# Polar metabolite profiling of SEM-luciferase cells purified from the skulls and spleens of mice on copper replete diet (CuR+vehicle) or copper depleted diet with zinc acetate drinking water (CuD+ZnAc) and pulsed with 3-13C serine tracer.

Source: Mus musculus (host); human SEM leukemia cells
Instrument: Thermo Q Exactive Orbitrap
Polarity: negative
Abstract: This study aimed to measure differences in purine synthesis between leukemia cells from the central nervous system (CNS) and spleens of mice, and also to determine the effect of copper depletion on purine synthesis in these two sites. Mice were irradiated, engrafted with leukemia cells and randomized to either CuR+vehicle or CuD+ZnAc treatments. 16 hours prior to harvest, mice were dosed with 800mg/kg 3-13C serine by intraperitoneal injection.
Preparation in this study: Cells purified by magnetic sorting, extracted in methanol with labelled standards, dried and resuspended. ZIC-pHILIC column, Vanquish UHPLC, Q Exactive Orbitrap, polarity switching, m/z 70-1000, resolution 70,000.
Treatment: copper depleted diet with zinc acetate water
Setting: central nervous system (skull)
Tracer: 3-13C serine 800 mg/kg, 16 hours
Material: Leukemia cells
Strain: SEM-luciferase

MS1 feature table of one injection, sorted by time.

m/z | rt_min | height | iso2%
170.834 | 7.38 | 1.2e6 | -
168.837 | 7.38 | 6.7e5 | -
285.026 | 7.38 | 6.2e5 | -
145.028 | 7.38 | 6.2e5 | -
110.899 | 7.38 | 4.4e5 | -
70.946 | 7.38 | 4.3e5 | -
175.017 | 7.40 | 3.1e6 | -
175.013 | 7.40 | 1.7e6 | -
200.021 | 7.40 | 6.2e5 | -
230.999 | 7.40 | 3.0e5 | -
160.992 | 7.42 | 2.2e6 | -
145.002 | 7.42 | 1.8e6 | -
127.999 | 7.42 | 7.2e5 | -
215.068 | 7.42 | 5.1e5 | -
219.051 | 7.44 | 3.4e6 | -
290.089 | 7.44 | 2.4e6 | -
145.026 | 7.44 | 2.0e6 | -
144.982 | 7.44 | 6.0e5 | -
172.831 | 7.44 | 5.9e5 | -
373.079 | 7.44 | 5.7e5 | -
178.033 | 7.44 | 5.3e5 | -
203.015 | 7.44 | 4.7e5 | -
193.024 | 7.44 | 4.3e5 | -
379.034 | 7.44 | 3.9e5 | -
145.005 | 7.46 | 3.3e6 | -
326.066 | 7.46 | 1.0e6 | -
313.034 | 7.46 | 6.6e5 | -
233.079 | 7.46 | 6.5e5 | -
222.992 | 7.48 | 8.7e5 | -
189.088 | 7.48 | 6.8e5 | -
108.902 | 7.48 | 6.1e5 | -
245.008 | 7.48 | 5.3e5 | -
490.114 | 7.48 | 3.9e5 | -
329.033 | 7.50 | 2.0e6 | -
96.922 | 7.50 | 7.3e5 | -
117.008 | 7.50 | 5.6e5 | -
145.003 | 7.52 | 2.1e6 | -
338.046 | 7.52 | 9.4e5 | -
216.000 | 7.52 | 6.7e5 | -
345.028 | 7.54 | 2.2e6 | -
344.032 | 7.54 | 6.9e5 | -
178.976 | 7.56 | 8.4e5 | -
129.039 | 7.56 | 7.7e5 | -
140.984 | 7.56 | 7.0e5 | -
142.973 | 7.56 | 6.5e5 | -
328.037 | 7.56 | 5.7e5 | -
216.994 | 7.58 | 2.8e6 | -
196.986 | 7.58 | 2.2e6 | -
391.034 | 7.58 | 2.0e6 | -
86.001 | 7.58 | 8.3e5 | -
276.988 | 7.58 | 6.8e5 | -
166.028 | 7.58 | 6.1e5 | -
145.024 | 7.59 | 2.7e6 | -
375.039 | 7.59 | 2.3e6 | -
145.037 | 7.59 | 6.3e5 | -
112.988 | 7.61 | 3.6e6 | -
116.007 | 7.61 | 3.1e6 | -
148.022 | 7.61 | 1.7e6 | -
166.039 | 7.61 | 1.7e6 | -
229.001 | 7.61 | 1.4e6 | -
198.983 | 7.61 | 8.5e5 | -
358.048 | 7.61 | 6.3e5 | -
374.043 | 7.61 | 6.2e5 | -
250.029 | 7.61 | 4.6e5 | -
144.969 | 7.63 | 3.8e6 | -
278.999 | 7.63 | 3.5e6 | -
117.020 | 7.63 | 2.7e6 | -
247.047 | 7.63 | 2.1e6 | -
174.964 | 7.63 | 2.1e6 | -
195.811 | 7.63 | 1.8e6 | -
72.943 | 7.63 | 1.8e6 | -
244.024 | 7.63 | 1.3e6 | -
70.946 | 7.63 | 1.2e6 | -
199.805 | 7.63 | 1.0e6 | -
217.030 | 7.63 | 8.5e5 | -
291.073 | 7.63 | 7.5e5 | -
390.038 | 7.63 | 5.3e5 | -
382.966 | 7.63 | 4.8e5 | -
182.010 | 7.65 | 4.0e6 | -
197.809 | 7.65 | 2.9e6 | -
160.842 | 7.65 | 2.0e6 | -
162.840 | 7.65 | 1.6e6 | -
215.033 | 7.65 | 1.5e6 | -
201.018 | 7.65 | 1.1e6 | -
237.062 | 7.65 | 9.8e5 | -
206.031 | 7.65 | 8.3e5 | -
178.992 | 7.65 | 7.4e5 | -
74.940 | 7.65 | 6.9e5 | -
285.026 | 7.65 | 5.3e5 | -
100.012 | 7.65 | 5.1e5 | -
131.024 | 7.65 | 4.5e5 | -
183.007 | 7.67 | 2.9e6 | -
175.087 | 7.67 | 2.7e6 | -
277.057 | 7.67 | 2.3e6 | -
174.962 | 7.67 | 2.1e6 | -
124.988 | 7.67 | 1.7e6 | -
189.004 | 7.67 | 1.6e6 | -
391.090 | 7.67 | 1.6e6 | -
275.042 | 7.67 | 1.5e6 | -
278.003 | 7.67 | 9.8e5 | -
